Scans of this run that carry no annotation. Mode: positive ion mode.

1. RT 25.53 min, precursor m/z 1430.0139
│ ProductMz │ Abund │
│ 575.5447 │ 34 │
│ 576.5662 │ 37 │
│ 577.5789 │ 26 │
│ 578.8269 │ 22 │
│ 579.6952 │ 10 │
│ 835.6323 │ 16 │
│ 849.5990 │ 49 │
│ 850.5660 │ 40 │
│ 851.5857 │ 85 │
│ 852.6198 │ 100 │
│ 853.6337 │ 67 │
│ 854.6417 │ 44 │
│ 855.7168 │ 16 │
│ 867.6610 │ 10 │
│ 878.6040 │ 9 │
│ 879.9120 │ 12 │
│ 1411.1082 │ 18 │
│ 1412.0612 │ 15 │

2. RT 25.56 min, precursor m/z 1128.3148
│ ProductMz │ Abund │
│ 149.0451 │ 78 │
│ 221.0846 │ 100 │
│ 225.0434 │ 76 │
│ 239.0954 │ 34 │
│ 266.9993 │ 21 │
│ 281.0516 │ 81 │
│ 282.0522 │ 22 │
│ 285.0100 │ 48 │
│ 299.0623 │ 65 │
│ 300.0625 │ 22 │
│ 341.0182 │ 71 │
│ 342.0186 │ 30 │
│ 355.0707 │ 87 │
│ 356.0713 │ 40 │
│ 359.0292 │ 65 │
│ 360.0295 │ 29 │
│ 400.9851 │ 22 │
│ 415.0371 │ 23 │

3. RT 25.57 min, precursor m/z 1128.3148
│ ProductMz │ Abund │
│ 147.0658 │ 13 │
│ 149.0451 │ 69 │
│ 167.0557 │ 12 │
│ 207.0326 │ 15 │
│ 221.0847 │ 90 │
│ 225.0434 │ 63 │
│ 239.0953 │ 36 │
│ 266.9995 │ 19 │
│ 281.0515 │ 79 │
│ 285.0100 │ 45 │
│ 299.0622 │ 69 │
│ 341.0181 │ 78 │
│ 344.9771 │ 17 │
│ 355.0705 │ 100 │
│ 359.0290 │ 69 │
│ 400.9855 │ 25 │
│ 415.0376 │ 30 │
│ 429.0890 │ 21 │

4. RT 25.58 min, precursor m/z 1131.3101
│ ProductMz │ Abund │
│ 149.0452 │ 85 │
│ 221.0848 │ 100 │
│ 222.0855 │ 33 │
│ 225.0434 │ 67 │
│ 239.0954 │ 36 │
│ 281.0516 │ 70 │
│ 282.0520 │ 32 │
│ 285.0101 │ 40 │
│ 299.0623 │ 62 │
│ 300.0628 │ 27 │
│ 341.0183 │ 55 │
│ 342.0186 │ 32 │
│ 343.0168 │ 28 │
│ 355.0708 │ 69 │
│ 356.0712 │ 48 │
│ 357.0684 │ 33 │
│ 359.0291 │ 51 │
│ 360.0299 │ 30 │

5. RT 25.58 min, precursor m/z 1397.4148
│ ProductMz │ Abund │
│ 149.0451 │ 5 │
│ 163.0615 │ 4 │
│ 207.0345 │ 2 │
│ 207.0690 │ 5 │
│ 221.0832 │ 2 │
│ 223.0637 │ 16 │
│ 224.0650 │ 2 │
│ 225.0437 │ 6 │
│ 237.0797 │ 100 │
│ 238.0805 │ 18 │
│ 239.0760 │ 7 │
│ 299.0605 │ 4 │
│ 311.0988 │ 4 │

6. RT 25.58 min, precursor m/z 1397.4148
│ ProductMz │ Abund │
│ 1053.4104 │ 4 │
│ 1125.5201 │ 2 │
│ 1126.5088 │ 6 │
│ 1127.4331 │ 7 │
│ 1347.7538 │ 13 │
│ 1348.6052 │ 48 │
│ 1349.3914 │ 100 │

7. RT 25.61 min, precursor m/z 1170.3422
│ ProductMz │ Abund │
│ 366.8558 │ 36 │
│ 429.1088 │ 50 │
│ 529.4619 │ 15 │
│ 890.8701 │ 14 │
│ 1040.2988 │ 58 │
│ 1097.2979 │ 15 │
│ 1110.7148 │ 25 │
│ 1114.9683 │ 32 │
│ 1115.5929 │ 16 │
│ 1132.3124 │ 36 │
│ 1151.6140 │ 26 │
│ 1153.9290 │ 100 │
│ 1154.7130 │ 12 │
│ 1158.7982 │ 27 │
│ 1166.6853 │ 19 │

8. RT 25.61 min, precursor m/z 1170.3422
│ ProductMz │ Abund │
│ 411.2927 │ 45 │
│ 485.4333 │ 70 │
│ 700.6395 │ 45 │
│ 801.5583 │ 53 │
│ 833.7098 │ 36 │
│ 837.9243 │ 37 │
│ 909.7574 │ 40 │
│ 959.6736 │ 48 │
│ 1001.8446 │ 100 │
│ 1013.6118 │ 74 │
│ 1113.5266 │ 55 │
│ 1115.1389 │ 54 │
│ 1125.1080 │ 50 │
│ 1127.8673 │ 67 │
│ 1128.8163 │ 44 │
│ 1131.6521 │ 35 │
│ 1134.3679 │ 58 │
│ 1141.7323 │ 67 │

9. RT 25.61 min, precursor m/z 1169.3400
│ ProductMz │ Abund │
│ 476.2753 │ 40 │
│ 689.5114 │ 26 │
│ 785.8364 │ 35 │
│ 800.7909 │ 57 │
│ 805.6094 │ 30 │
│ 866.8455 │ 36 │
│ 883.6053 │ 26 │
│ 1024.0730 │ 30 │
│ 1055.3639 │ 55 │
│ 1109.0500 │ 79 │
│ 1113.9088 │ 36 │
│ 1115.4795 │ 30 │
│ 1116.5942 │ 49 │
│ 1125.5922 │ 24 │
│ 1136.4507 │ 25 │
│ 1151.1608 │ 100 │
│ 1152.1405 │ 88 │
│ 1160.3120 │ 29 │

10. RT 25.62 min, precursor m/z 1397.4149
│ ProductMz │ Abund │
│ 123.1456 │ 4 │
│ 129.1082 │ 5 │
│ 153.0925 │ 4 │
│ 163.0611 │ 5 │
│ 179.9558 │ 4 │
│ 223.0639 │ 15 │
│ 237.0797 │ 100 │
│ 238.0790 │ 14 │
│ 238.2379 │ 5 │
│ 281.0476 │ 5 │
│ 315.7294 │ 4 │
│ 394.1925 │ 5 │
│ 468.4315 │ 5 │
│ 503.2021 │ 4 │
│ 718.2851 │ 5 │
│ 1231.5181 │ 5 │
│ 1316.0504 │ 4 │

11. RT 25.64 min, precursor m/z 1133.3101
│ ProductMz │ Abund │
│ 149.0453 │ 100 │
│ 221.0844 │ 78 │
│ 222.0849 │ 48 │
│ 225.0434 │ 60 │
│ 281.0510 │ 68 │
│ 282.0511 │ 41 │
│ 283.0497 │ 38 │
│ 285.0095 │ 36 │
│ 299.0644 │ 42 │
│ 300.0614 │ 34 │
│ 301.0578 │ 36 │
│ 341.0195 │ 45 │
│ 342.0176 │ 48 │
│ 343.0164 │ 38 │
│ 355.0708 │ 54 │
│ 356.0715 │ 42 │
│ 357.0683 │ 54 │
│ 361.0280 │ 41 │

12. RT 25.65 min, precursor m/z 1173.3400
│ ProductMz │ Abund │
│ 381.6784 │ 21 │
│ 597.5300 │ 20 │
│ 690.7733 │ 25 │
│ 779.8042 │ 21 │
│ 870.2260 │ 30 │
│ 891.8206 │ 34 │
│ 895.6598 │ 35 │
│ 920.9084 │ 20 │
│ 921.8713 │ 34 │
│ 931.5001 │ 28 │
│ 935.9094 │ 22 │
│ 1085.3353 │ 59 │
│ 1102.4722 │ 21 │
│ 1113.3768 │ 37 │
│ 1116.9556 │ 24 │
│ 1131.7751 │ 26 │
│ 1155.7030 │ 100 │
│ 1165.7957 │ 24 │

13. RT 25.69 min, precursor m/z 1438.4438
│ ProductMz │ Abund │
│ 575.5890 │ 22 │
│ 577.7080 │ 15 │
│ 589.6530 │ 19 │
│ 591.7164 │ 13 │
│ 831.8264 │ 10 │
│ 835.6285 │ 17 │
│ 837.7102 │ 36 │
│ 849.6664 │ 89 │
│ 851.4994 │ 53 │
│ 852.1224 │ 9 │
│ 863.6650 │ 95 │
│ 865.6274 │ 100 │
│ 873.1033 │ 11 │
│ 877.5570 │ 18 │
│ 891.7625 │ 9 │
│ 1378.8203 │ 10 │
│ 1421.2474 │ 25 │
│ 1422.2206 │ 22 │

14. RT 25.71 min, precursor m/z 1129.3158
│ ProductMz │ Abund │
│ 149.0450 │ 74 │
│ 207.0333 │ 18 │
│ 221.0846 │ 100 │
│ 225.0435 │ 57 │
│ 239.0951 │ 26 │
│ 266.9973 │ 17 │
│ 281.0515 │ 69 │
│ 282.0515 │ 21 │
│ 285.0099 │ 48 │
│ 299.0621 │ 64 │
│ 341.0182 │ 52 │
│ 342.0192 │ 17 │
│ 355.0706 │ 71 │
│ 356.0711 │ 27 │
│ 357.0683 │ 25 │
│ 359.0287 │ 50 │
│ 360.0322 │ 19 │
│ 415.0380 │ 16 │

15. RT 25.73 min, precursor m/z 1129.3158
│ ProductMz │ Abund │
│ 149.0451 │ 63 │
│ 221.0847 │ 100 │
│ 222.0849 │ 18 │
│ 225.0433 │ 66 │
│ 226.0434 │ 17 │
│ 239.0954 │ 33 │
│ 281.0515 │ 62 │
│ 282.0513 │ 20 │
│ 285.0101 │ 43 │
│ 299.0616 │ 67 │
│ 300.0612 │ 24 │
│ 341.0182 │ 62 │
│ 342.0165 │ 25 │
│ 355.0713 │ 73 │
│ 356.0709 │ 34 │
│ 359.0291 │ 59 │
│ 360.0299 │ 23 │
│ 400.9829 │ 20 │

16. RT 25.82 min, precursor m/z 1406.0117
│ ProductMz │ Abund │
│ 577.6050 │ 29 │
│ 845.5796 │ 18 │
│ 855.2183 │ 34 │
│ 1020.9492 │ 22 │
│ 1049.6274 │ 24 │
│ 1150.1506 │ 28 │
│ 1317.6357 │ 25 │
│ 1320.8141 │ 31 │
│ 1345.5178 │ 53 │
│ 1346.2770 │ 36 │
│ 1356.3615 │ 17 │
│ 1360.6257 │ 22 │
│ 1362.5771 │ 23 │
│ 1372.6561 │ 32 │
│ 1378.1783 │ 19 │
│ 1387.6028 │ 100 │
│ 1388.4639 │ 72 │
│ 1389.2792 │ 32 │

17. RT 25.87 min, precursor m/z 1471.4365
│ ProductMz │ Abund │
│ 311.2372 │ 7 │
│ 603.6497 │ 6 │
│ 849.7561 │ 6 │
│ 853.6548 │ 6 │
│ 877.6483 │ 62 │
│ 878.6801 │ 19 │
│ 911.0529 │ 6 │
│ 1149.0697 │ 10 │
│ 1190.0812 │ 6 │
│ 1191.0314 │ 7 │
│ 1199.6696 │ 5 │
│ 1201.5253 │ 7 │
│ 1216.0631 │ 22 │
│ 1217.0942 │ 5 │
│ 1409.5125 │ 5 │
│ 1413.0598 │ 6 │
│ 1422.8961 │ 55 │
│ 1423.6716 │ 100 │

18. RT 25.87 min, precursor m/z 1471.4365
│ ProductMz │ Abund │
│ 446.3408 │ 4 │
│ 593.1818 │ 6 │
│ 849.6292 │ 9 │
│ 850.5649 │ 8 │
│ 866.6199 │ 4 │
│ 867.6423 │ 4 │
│ 868.5765 │ 5 │
│ 875.6307 │ 4 │
│ 876.8029 │ 8 │
│ 877.6733 │ 35 │
│ 894.4955 │ 5 │
│ 978.4349 │ 4 │
│ 1125.1970 │ 5 │
│ 1185.9142 │ 4 │
│ 1199.5820 │ 4 │
│ 1200.5267 │ 10 │
│ 1421.4365 │ 14 │
│ 1422.4933 │ 100 │

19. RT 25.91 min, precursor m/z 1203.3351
│ ProductMz │ Abund │
│ 147.0658 │ 22 │
│ 149.0452 │ 82 │
│ 221.0850 │ 94 │
│ 225.0435 │ 100 │
│ 239.0948 │ 43 │
│ 266.9997 │ 21 │
│ 281.0514 │ 94 │
│ 282.0518 │ 23 │
│ 285.0103 │ 46 │
│ 299.0625 │ 85 │
│ 300.0623 │ 21 │
│ 341.0185 │ 80 │
│ 342.0190 │ 26 │
│ 355.0704 │ 79 │
│ 356.0702 │ 37 │
│ 359.0290 │ 74 │
│ 360.0300 │ 26 │
│ 415.0372 │ 34 │

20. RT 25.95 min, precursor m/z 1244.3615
│ ProductMz │ Abund │
│ 365.2073 │ 46 │
│ 711.4706 │ 58 │
│ 779.6315 │ 58 │
│ 799.3744 │ 41 │
│ 909.8800 │ 20 │
│ 928.8207 │ 45 │
│ 1000.5076 │ 51 │
│ 1019.9131 │ 28 │
│ 1032.8307 │ 30 │
│ 1054.8854 │ 48 │
│ 1061.9230 │ 22 │
│ 1145.0208 │ 77 │
│ 1186.8383 │ 100 │
│ 1207.9602 │ 48 │
│ 1215.3121 │ 45 │
│ 1223.8578 │ 30 │
│ 1224.8002 │ 29 │
│ 1227.0464 │ 93 │

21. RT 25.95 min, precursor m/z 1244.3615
│ ProductMz │ Abund │
│ 607.4509 │ 18 │
│ 816.6759 │ 15 │
│ 852.8489 │ 24 │
│ 894.2614 │ 25 │
│ 909.9296 │ 21 │
│ 963.6806 │ 14 │
│ 1006.3788 │ 10 │
│ 1012.2567 │ 10 │
│ 1171.2701 │ 13 │
│ 1184.5176 │ 10 │
│ 1199.9335 │ 14 │
│ 1203.2258 │ 42 │
│ 1206.0125 │ 36 │
│ 1207.5148 │ 21 │
│ 1211.1912 │ 19 │
│ 1212.6987 │ 15 │
│ 1226.2208 │ 100 │
│ 1227.3123 │ 43 │

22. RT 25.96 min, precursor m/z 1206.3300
│ ProductMz │ Abund │
│ 281.0953 │ 53 │
│ 282.0705 │ 27 │
│ 283.0215 │ 30 │
│ 341.0750 │ 31 │
│ 343.0549 │ 32 │
│ 355.0964 │ 78 │
│ 356.0822 │ 57 │
│ 357.1395 │ 62 │
│ 358.1208 │ 24 │
│ 429.0934 │ 90 │
│ 430.1232 │ 63 │
│ 431.1086 │ 100 │
│ 432.1302 │ 42 │
│ 503.1308 │ 40 │
│ 504.0991 │ 35 │
│ 505.2054 │ 62 │
│ 506.1987 │ 25 │
│ 1189.4686 │ 35 │

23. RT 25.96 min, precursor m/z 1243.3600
│ ProductMz │ Abund │
│ 326.9536 │ 13 │
│ 497.2057 │ 17 │
│ 505.3130 │ 44 │
│ 910.0662 │ 22 │
│ 921.9738 │ 15 │
│ 922.9138 │ 30 │
│ 923.6608 │ 36 │
│ 1070.0947 │ 13 │
│ 1183.8594 │ 14 │
│ 1185.8068 │ 14 │
│ 1186.6848 │ 19 │
│ 1189.5809 │ 46 │
│ 1194.8516 │ 14 │
│ 1198.3065 │ 23 │
│ 1206.9651 │ 26 │
│ 1220.5891 │ 22 │
│ 1225.1764 │ 53 │
│ 1226.0690 │ 100 │

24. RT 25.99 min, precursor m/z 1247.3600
│ ProductMz │ Abund │
│ 787.4493 │ 27 │
│ 829.8665 │ 49 │
│ 847.5734 │ 74 │
│ 910.0161 │ 47 │
│ 938.5129 │ 30 │
│ 1037.7953 │ 29 │
│ 1087.3340 │ 64 │
│ 1090.2384 │ 29 │
│ 1178.8616 │ 44 │
│ 1187.3258 │ 28 │
│ 1197.1104 │ 27 │
│ 1204.0981 │ 67 │
│ 1210.0519 │ 57 │
│ 1212.4503 │ 44 │
│ 1217.1578 │ 49 │
│ 1229.3069 │ 100 │
│ 1230.2623 │ 34 │
│ 1245.5249 │ 39 │

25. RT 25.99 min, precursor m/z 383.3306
│ ProductMz │ Abund │
│ 107.1387 │ 7 │
│ 149.1936 │ 6 │
│ 163.1578 │ 13 │
│ 215.2248 │ 5 │
│ 229.2737 │ 6 │
│ 237.1747 │ 6 │
│ 247.2815 │ 9 │
│ 253.1456 │ 13 │
│ 257.1832 │ 7 │
│ 281.3011 │ 5 │
│ 295.3266 │ 7 │
│ 309.3716 │ 6 │
│ 323.3618 │ 15 │
│ 325.0548 │ 7 │
│ 327.1595 │ 31 │
│ 337.2965 │ 7 │
│ 365.3451 │ 100 │
│ 366.2252 │ 6 │

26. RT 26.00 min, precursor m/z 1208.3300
│ ProductMz │ Abund │
│ 94.9813 │ 37 │
│ 114.9801 │ 36 │
│ 158.0787 │ 40 │
│ 199.1540 │ 34 │
│ 209.9383 │ 42 │
│ 442.8398 │ 41 │
│ 451.8871 │ 51 │
│ 484.2982 │ 47 │
│ 517.8265 │ 40 │
│ 784.2177 │ 46 │
│ 808.8727 │ 48 │
│ 831.2687 │ 47 │
│ 1034.9265 │ 48 │
│ 1135.6111 │ 44 │
│ 1193.2521 │ 100 │

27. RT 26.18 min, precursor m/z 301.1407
│ ProductMz │ Abund │
│ 88.1083 │ 22 │
│ 101.1058 │ 15 │
│ 119.1289 │ 19 │
│ 124.9350 │ 14 │
│ 127.0885 │ 7 │
│ 140.8448 │ 23 │
│ 189.2325 │ 9 │
│ 199.2332 │ 13 │
│ 209.2502 │ 12 │
│ 211.1707 │ 19 │
│ 215.0115 │ 14 │
│ 241.1265 │ 58 │
│ 245.1681 │ 36 │
│ 255.1687 │ 10 │
│ 265.3030 │ 31 │
│ 282.2602 │ 24 │
│ 283.1525 │ 100 │
│ 284.3248 │ 13 │

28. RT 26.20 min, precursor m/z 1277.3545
│ ProductMz │ Abund │
│ 149.0452 │ 89 │
│ 207.0319 │ 20 │
│ 221.0849 │ 100 │
│ 225.0433 │ 87 │
│ 239.0948 │ 28 │
│ 267.0004 │ 22 │
│ 281.0514 │ 86 │
│ 282.0518 │ 19 │
│ 285.0099 │ 43 │
│ 299.0624 │ 72 │
│ 300.0627 │ 21 │
│ 341.0183 │ 50 │
│ 355.0712 │ 73 │
│ 356.0718 │ 21 │
│ 357.0667 │ 20 │
│ 359.0293 │ 49 │
│ 400.9852 │ 21 │
│ 415.0380 │ 20 │

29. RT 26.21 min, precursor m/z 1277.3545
│ ProductMz │ Abund │
│ 149.0452 │ 87 │
│ 221.0847 │ 100 │
│ 225.0434 │ 85 │
│ 239.0950 │ 30 │
│ 267.0005 │ 22 │
│ 281.0517 │ 83 │
│ 282.0523 │ 23 │
│ 285.0101 │ 53 │
│ 299.0623 │ 78 │
│ 300.0627 │ 21 │
│ 341.0187 │ 60 │
│ 344.9766 │ 21 │
│ 355.0709 │ 67 │
│ 356.0716 │ 31 │
│ 359.0289 │ 65 │
│ 360.0295 │ 19 │
│ 400.9866 │ 21 │
│ 415.0370 │ 28 │

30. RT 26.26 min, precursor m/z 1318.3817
│ ProductMz │ Abund │
│ 523.6182 │ 29 │
│ 693.6022 │ 36 │
│ 735.1733 │ 39 │
│ 941.1579 │ 31 │
│ 945.5669 │ 60 │
│ 974.1628 │ 43 │
│ 1040.0994 │ 55 │
│ 1063.2117 │ 31 │
│ 1065.3583 │ 29 │
│ 1128.1600 │ 20 │
│ 1159.0195 │ 28 │
│ 1230.7594 │ 20 │
│ 1241.6046 │ 27 │
│ 1258.9169 │ 29 │
│ 1261.3596 │ 30 │
│ 1263.0793 │ 16 │
│ 1301.1583 │ 100 │
│ 1310.6332 │ 41 │

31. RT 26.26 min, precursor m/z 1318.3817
│ ProductMz │ Abund │
│ 692.7003 │ 22 │
│ 842.7012 │ 23 │
│ 871.9440 │ 31 │
│ 911.9562 │ 52 │
│ 935.8508 │ 24 │
│ 1039.1892 │ 28 │
│ 1197.6737 │ 31 │
│ 1213.3146 │ 25 │
│ 1217.2201 │ 24 │
│ 1242.5496 │ 28 │
│ 1258.3643 │ 65 │
│ 1260.8177 │ 26 │
│ 1267.6814 │ 26 │
│ 1271.6610 │ 30 │
│ 1279.2307 │ 21 │
│ 1280.6252 │ 100 │
│ 1300.0256 │ 82 │
│ 1301.7255 │ 21 │

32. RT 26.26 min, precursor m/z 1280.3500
│ ProductMz │ Abund │
│ 281.0399 │ 45 │
│ 282.0789 │ 31 │
│ 341.0739 │ 27 │
│ 342.0812 │ 29 │
│ 343.0580 │ 25 │
│ 355.0234 │ 100 │
│ 356.0869 │ 57 │
│ 357.1293 │ 67 │
│ 358.0704 │ 29 │
│ 429.0468 │ 69 │
│ 430.1207 │ 58 │
│ 431.1548 │ 69 │
│ 432.0313 │ 25 │
│ 433.1023 │ 26 │
│ 503.1885 │ 35 │
│ 504.1189 │ 43 │
│ 505.1478 │ 36 │
│ 1263.1562 │ 32 │

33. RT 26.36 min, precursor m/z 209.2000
│ ProductMz │ Abund │
│ 139.1390 │ 3 │
│ 149.0616 │ 100 │
│ 166.9899 │ 60 │
│ 191.0139 │ 98 │

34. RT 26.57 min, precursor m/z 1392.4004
│ ProductMz │ Abund │
│ 603.9410 │ 39 │
│ 911.9606 │ 28 │
│ 1037.7896 │ 24 │
│ 1059.6956 │ 26 │
│ 1194.1931 │ 34 │
│ 1244.2291 │ 23 │
│ 1247.6353 │ 28 │
│ 1319.2347 │ 27 │
│ 1329.2590 │ 22 │
│ 1334.9572 │ 20 │
│ 1335.7206 │ 19 │
│ 1344.8806 │ 24 │
│ 1351.6442 │ 41 │
│ 1356.9926 │ 31 │
│ 1373.4563 │ 35 │
│ 1374.2632 │ 55 │
│ 1375.1815 │ 100 │
│ 1376.3966 │ 32 │

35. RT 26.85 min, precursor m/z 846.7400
│ ProductMz │ Abund │
│ 520.5292 │ 2 │
│ 521.5289 │ 3 │
│ 545.5325 │ 6 │
│ 546.5201 │ 19 │
│ 547.5204 │ 36 │
│ 548.5222 │ 63 │
│ 549.5155 │ 55 │
│ 573.5193 │ 23 │
│ 574.5511 │ 71 │
│ 575.5223 │ 81 │
│ 576.5239 │ 12 │
│ 577.5396 │ 13 │
│ 601.6045 │ 5 │
│ 602.5806 │ 12 │
│ 603.5922 │ 17 │
│ 811.8649 │ 15 │
│ 828.9637 │ 13 │
│ 829.7930 │ 100 │

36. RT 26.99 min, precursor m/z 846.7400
│ ProductMz │ Abund │
│ 522.5664 │ 7 │
│ 546.5966 │ 12 │
│ 547.5641 │ 26 │
│ 548.5549 │ 52 │
│ 549.5789 │ 56 │
│ 550.5813 │ 7 │
│ 551.5921 │ 8 │
│ 573.6089 │ 25 │
│ 574.5991 │ 71 │
│ 575.5880 │ 91 │
│ 576.5989 │ 21 │
│ 577.6026 │ 25 │
│ 601.5918 │ 9 │
│ 602.6148 │ 8 │
│ 603.6507 │ 12 │
│ 811.8898 │ 18 │
│ 828.9050 │ 9 │
│ 829.8846 │ 100 │

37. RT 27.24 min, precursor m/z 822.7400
│ ProductMz │ Abund │
│ 521.5002 │ 18 │
│ 522.5090 │ 55 │
│ 523.4907 │ 52 │
│ 547.4976 │ 11 │
│ 548.5055 │ 36 │
│ 549.5203 │ 63 │
│ 550.5255 │ 92 │
│ 551.5147 │ 100 │
│ 575.6066 │ 8 │
│ 576.5541 │ 32 │
│ 577.5400 │ 43 │
│ 578.5568 │ 8 │
│ 579.5485 │ 8 │
│ 604.6613 │ 3 │
│ 605.6414 │ 5 │
│ 787.7717 │ 2 │
│ 804.7690 │ 3 │
│ 805.7794 │ 47 │

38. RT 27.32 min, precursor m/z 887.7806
│ ProductMz │ Abund │
│ 549.5467 │ 12 │
│ 562.5615 │ 10 │
│ 563.5439 │ 19 │
│ 564.5602 │ 15 │
│ 576.5845 │ 20 │
│ 577.5724 │ 31 │
│ 578.6215 │ 13 │
│ 587.6224 │ 10 │
│ 588.5561 │ 12 │
│ 589.5826 │ 12 │
│ 590.6860 │ 11 │
│ 601.6545 │ 14 │
│ 614.5925 │ 12 │
│ 615.6211 │ 25 │
│ 616.5975 │ 15 │
│ 852.9603 │ 10 │
│ 869.8995 │ 65 │
│ 870.8477 │ 100 │

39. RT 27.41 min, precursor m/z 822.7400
│ ProductMz │ Abund │
│ 521.5516 │ 4 │
│ 522.5256 │ 10 │
│ 523.5104 │ 15 │
│ 524.5541 │ 13 │
│ 525.5482 │ 13 │
│ 547.5887 │ 6 │
│ 548.5936 │ 21 │
│ 549.5845 │ 48 │
│ 550.5861 │ 81 │
│ 551.5587 │ 100 │
│ 552.5805 │ 3 │
│ 553.5800 │ 2 │
│ 575.6527 │ 3 │
│ 576.5933 │ 10 │
│ 577.6018 │ 13 │
│ 578.6190 │ 5 │
│ 579.6068 │ 7 │
│ 805.7615 │ 14 │

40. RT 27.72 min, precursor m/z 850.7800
│ ProductMz │ Abund │
│ 548.6497 │ 2 │
│ 549.6104 │ 40 │
│ 550.5645 │ 100 │
│ 551.5035 │ 70 │
│ 575.6015 │ 19 │
│ 576.5983 │ 54 │
│ 577.5764 │ 58 │
│ 578.5597 │ 53 │
│ 579.5458 │ 39 │
│ 603.6154 │ 5 │
│ 604.6019 │ 17 │
│ 605.5848 │ 15 │
│ 832.8290 │ 15 │
│ 833.8257 │ 34 │

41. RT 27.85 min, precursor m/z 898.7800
│ ProductMz │ Abund │
│ 287.3600 │ 3 │
│ 295.2585 │ 3 │
│ 313.3142 │ 12 │
│ 315.2873 │ 3 │
│ 549.5797 │ 53 │
│ 551.5801 │ 100 │
│ 552.2791 │ 2 │
│ 575.5948 │ 23 │
│ 577.5774 │ 64 │
│ 597.5627 │ 3 │
│ 599.5966 │ 10 │
│ 601.6217 │ 11 │
│ 625.6053 │ 33 │
│ 627.6202 │ 13 │
│ 629.6431 │ 2 │
│ 863.9245 │ 5 │
│ 881.8632 │ 62 │

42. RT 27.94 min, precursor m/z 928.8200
│ ProductMz │ Abund │
│ 575.5612 │ 7 │
│ 576.5645 │ 15 │
│ 601.5996 │ 6 │
│ 602.5865 │ 11 │
│ 603.5939 │ 14 │
│ 604.5836 │ 20 │
│ 605.5976 │ 6 │
│ 627.6328 │ 19 │
│ 628.6071 │ 46 │
│ 629.5887 │ 21 │
│ 630.5871 │ 14 │
│ 655.7045 │ 5 │
│ 656.6443 │ 12 │
│ 892.8820 │ 12 │
│ 893.8783 │ 8 │
│ 910.3552 │ 5 │
│ 910.9650 │ 100 │
│ 911.8204 │ 63 │

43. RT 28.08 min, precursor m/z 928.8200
│ ProductMz │ Abund │
│ 576.6221 │ 10 │
│ 577.6611 │ 15 │
│ 578.6494 │ 22 │
│ 579.6221 │ 10 │
│ 603.6907 │ 38 │
│ 604.6780 │ 92 │
│ 605.6597 │ 45 │
│ 627.6898 │ 15 │
│ 628.6802 │ 41 │
│ 629.6743 │ 24 │
│ 630.6771 │ 7 │
│ 654.6833 │ 13 │
│ 655.6818 │ 11 │
│ 656.7086 │ 11 │
│ 892.9731 │ 10 │
│ 893.9811 │ 11 │
│ 910.9570 │ 93 │
│ 911.9707 │ 100 │

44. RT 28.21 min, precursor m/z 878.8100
│ ProductMz │ Abund │
│ 550.5641 │ 3 │
│ 576.6718 │ 5 │
│ 577.6694 │ 41 │
│ 578.5844 │ 100 │
│ 579.5027 │ 61 │
│ 603.6715 │ 17 │
│ 604.6005 │ 42 │
│ 605.5554 │ 31 │
│ 606.5711 │ 5 │
│ 607.5689 │ 2 │
│ 860.8909 │ 12 │
│ 861.8490 │ 19 │

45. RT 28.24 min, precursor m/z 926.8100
│ ProductMz │ Abund │
│ 287.2668 │ 4 │
│ 315.2909 │ 4 │
│ 339.3364 │ 3 │
│ 549.5485 │ 2 │
│ 551.6444 │ 3 │
│ 577.5868 │ 100 │
│ 578.2836 │ 2 │
│ 601.6479 │ 3 │
│ 603.6145 │ 49 │
│ 605.6258 │ 45 │
│ 625.6057 │ 10 │
│ 627.6010 │ 27 │
│ 629.6214 │ 6 │
│ 653.6198 │ 15 │
│ 655.6370 │ 4 │
│ 891.9086 │ 7 │
│ 909.8843 │ 68 │

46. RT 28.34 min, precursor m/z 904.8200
│ ProductMz │ Abund │
│ 576.5664 │ 3 │
│ 577.6031 │ 8 │
│ 578.6281 │ 12 │
│ 579.6931 │ 8 │
│ 602.6442 │ 5 │
│ 603.6759 │ 36 │
│ 604.6374 │ 100 │
│ 605.6120 │ 73 │
│ 606.6196 │ 7 │
│ 607.6432 │ 5 │
│ 629.6647 │ 3 │
│ 630.6561 │ 11 │
│ 631.6636 │ 10 │
│ 632.6776 │ 5 │
│ 633.6817 │ 4 │
│ 869.9250 │ 4 │
│ 886.9631 │ 15 │
│ 887.9457 │ 31 │

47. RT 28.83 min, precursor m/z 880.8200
│ ProductMz │ Abund │
│ 551.6216 │ 6 │
│ 552.6023 │ 9 │
│ 553.5992 │ 6 │
│ 577.6474 │ 33 │
│ 578.6572 │ 97 │
│ 579.6375 │ 100 │
│ 580.6223 │ 76 │
│ 581.6075 │ 61 │
│ 605.6664 │ 24 │
│ 606.6665 │ 86 │
│ 607.6301 │ 70 │
│ 608.6286 │ 3 │
│ 862.9420 │ 7 │
│ 863.9402 │ 19 │

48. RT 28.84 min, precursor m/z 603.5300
│ ProductMz │ Abund │
│ 135.1033 │ 9 │
│ 137.0892 │ 2 │
│ 149.1448 │ 8 │
│ 151.1740 │ 4 │
│ 163.1944 │ 4 │
│ 165.1690 │ 4 │
│ 177.1664 │ 2 │
│ 237.1966 │ 2 │
│ 247.2299 │ 23 │
│ 265.2491 │ 100 │
│ 321.3067 │ 20 │
│ 323.3462 │ 2 │
│ 339.3304 │ 28 │
│ 511.6078 │ 2 │
│ 529.5414 │ 17 │
│ 547.6116 │ 4 │

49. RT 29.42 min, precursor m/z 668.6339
│ ProductMz │ Abund │
│ 251.1208 │ 9 │
│ 283.3031 │ 31 │
│ 311.2991 │ 66 │
│ 369.3583 │ 100 │
│ 409.4026 │ 8 │
│ 423.3134 │ 5 │
│ 425.3094 │ 7 │
│ 479.3105 │ 5 │
│ 482.1814 │ 5 │
│ 483.3221 │ 7 │
│ 551.4893 │ 6 │
│ 609.3805 │ 12 │
│ 610.4236 │ 6 │
│ 623.6571 │ 5 │
│ 650.6307 │ 37 │
│ 651.6605 │ 17 │
│ 660.2302 │ 9 │
│ 668.6287 │ 78 │

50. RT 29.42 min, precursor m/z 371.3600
│ ProductMz │ Abund │
│ 135.1025 │ 31 │
│ 147.1256 │ 33 │
│ 149.1092 │ 32 │
│ 161.1514 │ 34 │
│ 162.1469 │ 35 │
│ 176.1625 │ 29 │
│ 189.1845 │ 29 │
│ 204.1755 │ 42 │
│ 216.1595 │ 42 │
│ 230.1957 │ 29 │
│ 234.2133 │ 32 │
│ 243.2351 │ 43 │
│ 244.2244 │ 100 │
│ 258.2230 │ 63 │
│ 259.2247 │ 42 │
│ 260.2550 │ 55 │
│ 274.2921 │ 44 │
│ 288.2865 │ 41 │

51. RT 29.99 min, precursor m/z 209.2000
│ ProductMz │ Abund │
│ 139.1284 │ 3 │
│ 149.0416 │ 100 │
│ 167.0313 │ 46 │
│ 189.9112 │ 2 │
│ 191.0416 │ 88 │

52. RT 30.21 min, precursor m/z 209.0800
│ ProductMz │ Abund │
│ 100.1108 │ 2 │
│ 139.1490 │ 2 │
│ 149.0139 │ 100 │
│ 167.0339 │ 48 │
│ 191.0307 │ 97 │

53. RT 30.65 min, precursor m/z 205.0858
│ ProductMz │ Abund │
│ 147.0033 │ 37 │
│ 149.1238 │ 10 │
│ 149.1333 │ 19 │
│ 154.8169 │ 13 │
│ 159.1166 │ 26 │
│ 163.1132 │ 29 │
│ 163.9684 │ 37 │
│ 180.8541 │ 14 │
│ 187.1145 │ 21 │
│ 205.0874 │ 100 │

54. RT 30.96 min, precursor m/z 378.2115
│ ProductMz │ Abund │
│ 97.1040 │ 15 │
│ 98.8963 │ 21 │
│ 115.0681 │ 22 │
│ 123.1395 │ 13 │
│ 157.0892 │ 14 │
│ 246.2733 │ 9 │
│ 248.1985 │ 25 │
│ 261.0359 │ 9 │
│ 280.1685 │ 9 │
│ 290.3440 │ 9 │
│ 293.1124 │ 14 │
│ 318.2764 │ 25 │
│ 320.0833 │ 21 │
│ 336.2471 │ 8 │
│ 343.2811 │ 12 │
│ 359.3453 │ 25 │
│ 360.2442 │ 100 │
│ 361.2684 │ 55 │

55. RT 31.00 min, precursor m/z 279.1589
│ ProductMz │ Abund │
│ 149.0237 │ 100 │
│ 279.1564 │ 13 │

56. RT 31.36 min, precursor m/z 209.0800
│ ProductMz │ Abund │
│ 139.0523 │ 5 │
│ 149.0249 │ 100 │
│ 166.9873 │ 53 │
│ 191.0176 │ 91 │

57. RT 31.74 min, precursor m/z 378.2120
│ ProductMz │ Abund │
│ 95.1274 │ 13 │
│ 99.0650 │ 39 │
│ 111.1227 │ 11 │
│ 113.1110 │ 19 │
│ 115.1082 │ 27 │
│ 141.1246 │ 18 │
│ 157.0514 │ 30 │
│ 248.1879 │ 22 │
│ 290.1815 │ 9 │
│ 292.8522 │ 22 │
│ 318.1076 │ 32 │
│ 319.2065 │ 13 │
│ 320.1596 │ 15 │
│ 322.2661 │ 13 │
│ 343.1952 │ 17 │
│ 359.3534 │ 21 │
│ 360.3241 │ 100 │
│ 361.2291 │ 51 │

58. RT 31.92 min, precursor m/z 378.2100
│ ProductMz │ Abund │
│ 111.0402 │ 8 │
│ 115.1496 │ 11 │
│ 123.1412 │ 12 │
│ 141.1074 │ 9 │
│ 157.1731 │ 11 │
│ 248.1476 │ 16 │
│ 262.0622 │ 9 │
│ 280.2718 │ 7 │
│ 290.2384 │ 12 │
│ 296.7652 │ 6 │
│ 318.2264 │ 18 │
│ 319.1663 │ 16 │
│ 320.2165 │ 15 │
│ 334.2176 │ 11 │
│ 336.0639 │ 7 │
│ 343.2440 │ 12 │
│ 360.3727 │ 100 │
│ 361.2421 │ 34 │

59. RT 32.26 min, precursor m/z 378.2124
│ ProductMz │ Abund │
│ 123.0802 │ 12 │
│ 211.0579 │ 7 │
│ 217.0502 │ 8 │
│ 235.0645 │ 31 │
│ 236.0674 │ 36 │
│ 253.0733 │ 6 │
│ 261.0441 │ 47 │
│ 262.0467 │ 76 │
│ 279.0544 │ 61 │
│ 280.0577 │ 100 │
│ 290.1475 │ 7 │
│ 297.0649 │ 7 │
│ 298.0678 │ 17 │
│ 325.3472 │ 6 │
│ 359.2578 │ 7 │
│ 360.1109 │ 9 │
│ 360.2046 │ 8 │
│ 360.2827 │ 8 │

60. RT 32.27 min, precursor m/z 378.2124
│ ProductMz │ Abund │
│ 113.0583 │ 14 │
│ 115.1202 │ 17 │
│ 123.1295 │ 17 │
│ 156.9158 │ 13 │
│ 164.1246 │ 10 │
│ 248.2563 │ 17 │
│ 262.1315 │ 8 │
│ 293.0326 │ 11 │
│ 315.1376 │ 9 │
│ 318.2551 │ 29 │
│ 321.1220 │ 8 │
│ 334.0017 │ 10 │
│ 336.2203 │ 17 │
│ 342.2177 │ 19 │
│ 343.2513 │ 8 │
│ 359.3775 │ 16 │
│ 360.2452 │ 100 │
│ 361.1656 │ 36 │

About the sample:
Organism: Homo sapiens
Mass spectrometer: LTQ Orbitrap Velos
Preparation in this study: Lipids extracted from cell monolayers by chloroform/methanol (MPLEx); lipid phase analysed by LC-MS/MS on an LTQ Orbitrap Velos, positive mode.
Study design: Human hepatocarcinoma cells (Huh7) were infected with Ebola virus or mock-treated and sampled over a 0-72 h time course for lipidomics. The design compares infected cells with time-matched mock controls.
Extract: chloroform/methanol lipid phase (MPLEx)
Method: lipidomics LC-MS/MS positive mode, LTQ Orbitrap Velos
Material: hepatocarcinoma cell line cells
Time: 72 h
Treatment: Ebola virus infection
Dataset: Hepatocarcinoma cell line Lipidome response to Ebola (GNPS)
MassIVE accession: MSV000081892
